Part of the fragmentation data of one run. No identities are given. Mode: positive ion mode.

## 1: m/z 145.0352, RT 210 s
    84.960 459
    97.008 1364
    121.966 3120
    122.019 10000
    145.035 311

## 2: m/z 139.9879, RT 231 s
    74.097 10000
    98.984 391
    114.089 1124
    116.966 615
    116.972 2053

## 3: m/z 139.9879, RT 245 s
    74.097 10000
    98.984 502
    114.089 1195
    116.966 507
    116.973 2574

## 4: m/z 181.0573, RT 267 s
    74.097 1322
    97.991 362
    98.961 919
    111.968 1418
    116.002 411
    116.972 10000
    129.979 887
    139.988 2744
    140.068 5078
    157.974 427

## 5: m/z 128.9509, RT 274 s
    77.001 949
    81.040 473
    85.007 6953
    86.007 10000
    94.012 932
    95.012 1300
    95.031 683
    111.968 3987
    122.019 936
    123.966 728

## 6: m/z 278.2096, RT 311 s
    80.948 1655
    91.054 878
    94.035 511
    117.070 592
    132.154 589
    213.923 806
    233.133 1447
    248.102 569
    278.211 10000

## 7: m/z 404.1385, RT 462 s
    149.049 1388
    197.012 3020
    253.075 3865
    271.085 2651
    279.054 2620
    283.265 1702
    284.267 3806
    297.064 10000
    363.112 2372
    381.121 2407

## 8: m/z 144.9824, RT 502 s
    81.015 1528
    90.020 1135
    97.008 511
    100.112 382
    103.955 657
    121.966 10000
    122.019 3845
    144.982 583

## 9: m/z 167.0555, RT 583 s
    84.960 10000
    102.970 2678
    120.981 1420
    143.997 608

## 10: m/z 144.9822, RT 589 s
    81.015 1124
    90.020 527
    100.112 342
    103.955 618
    121.966 10000
    122.019 1167
    144.982 649

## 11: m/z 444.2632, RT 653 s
    90.977 853
    91.058 641
    103.075 10000
    147.101 2637
    239.095 1142
    352.107 561

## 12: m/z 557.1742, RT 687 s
    73.047 3010
    91.057 10000
    223.064 2603
    225.043 3579
    226.043 2651
    227.040 2795
    301.059 2617
    356.071 2881
    357.068 4377
    358.068 4817

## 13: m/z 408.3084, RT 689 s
    81.019 10000
    94.026 4299
    136.074 1476
    150.089 1426
    164.105 1613
    178.120 1534
    221.175 3696
    236.162 1279
    250.178 8208
    266.173 1565

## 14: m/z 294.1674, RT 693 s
    184.889 1098
    248.162 10000
    266.173 2305
    294.169 1128

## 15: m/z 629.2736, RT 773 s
    73.047 1398
    91.058 3950
    225.044 1159
    285.008 1132
    299.062 1481
    355.069 1456
    356.070 1711
    491.456 950
    570.621 844
    629.275 10000

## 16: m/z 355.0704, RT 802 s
    73.047 2529
    91.057 10000
    218.869 3418
    268.980 2111
    285.010 4082
    303.020 1334
    308.900 7349
    313.330 1888
    331.917 1525
    355.069 3723

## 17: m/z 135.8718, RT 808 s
    71.029 3593
    79.054 4773
    91.054 2974
    93.070 9662
    107.086 10000

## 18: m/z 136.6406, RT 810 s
    81.070 10000
    95.060 4516
    95.086 8901
    109.076 9442

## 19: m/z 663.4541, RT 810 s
    251.048 1010
    327.078 9326
    383.140 5786
    408.801 730
    439.203 8506
    495.266 10000
    551.328 8228
    607.389 5229
    663.455 1237

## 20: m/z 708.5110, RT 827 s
    251.046 804
    327.078 7266
    383.141 5054
    439.203 5918
    495.266 10000
    551.328 5591
    607.391 8091
    663.453 6123

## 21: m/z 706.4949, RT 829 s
    184.074 623
    327.078 7964
    383.139 3997
    439.204 6221
    495.266 10000
    542.704 668
    551.330 6006
    607.392 8813
    623.844 624
    663.451 4707

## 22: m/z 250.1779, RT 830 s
    76.990 630
    90.977 2306
    162.177 750
    221.921 1033
    250.178 10000

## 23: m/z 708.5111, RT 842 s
    251.047 681
    327.078 7124
    383.141 4824
    439.203 6079
    495.266 10000
    551.328 5034
    607.391 7417
    663.454 5889

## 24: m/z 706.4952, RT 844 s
    251.046 547
    327.078 6099
    383.141 5078
    439.147 502
    439.203 6782
    495.266 10000
    551.329 5938
    577.513 586
    607.390 8174
    663.453 5225

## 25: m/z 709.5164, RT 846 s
    327.078 5877
    328.082 4071
    383.141 3557
    439.203 3754
    440.207 5239
    495.265 5218
    496.270 10000
    552.332 5768
    608.393 8518
    664.458 7883

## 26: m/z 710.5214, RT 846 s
    327.076 7126
    328.082 5513
    440.208 4630
    496.268 10000
    497.273 5200
    552.329 5374
    553.331 4350
    608.394 7170
    609.397 9278
    665.460 9000

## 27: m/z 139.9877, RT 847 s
    74.097 3113
    98.096 442
    98.961 509
    98.984 310
    116.972 10000
    139.988 807

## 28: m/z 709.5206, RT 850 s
    327.078 7484
    328.082 4497
    384.145 3890
    439.204 5598
    440.207 5066
    495.266 5440
    496.271 10000
    552.333 5733
    608.394 9455
    664.457 9080

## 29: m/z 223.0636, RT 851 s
    74.744 2446
    84.120 2390
    155.975 2930
    223.064 10000

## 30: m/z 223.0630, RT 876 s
    74.814 2708
    78.283 2876
    110.202 2859
    111.237 3132
    115.996 3672
    162.536 3611
    203.684 3086
    223.063 10000

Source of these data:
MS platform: Q Exactive
Study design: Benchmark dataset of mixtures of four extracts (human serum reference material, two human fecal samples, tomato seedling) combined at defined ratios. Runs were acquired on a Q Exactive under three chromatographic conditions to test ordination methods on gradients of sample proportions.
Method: C18 chromatography, positive mode, Q Exactive
Run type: blank
Data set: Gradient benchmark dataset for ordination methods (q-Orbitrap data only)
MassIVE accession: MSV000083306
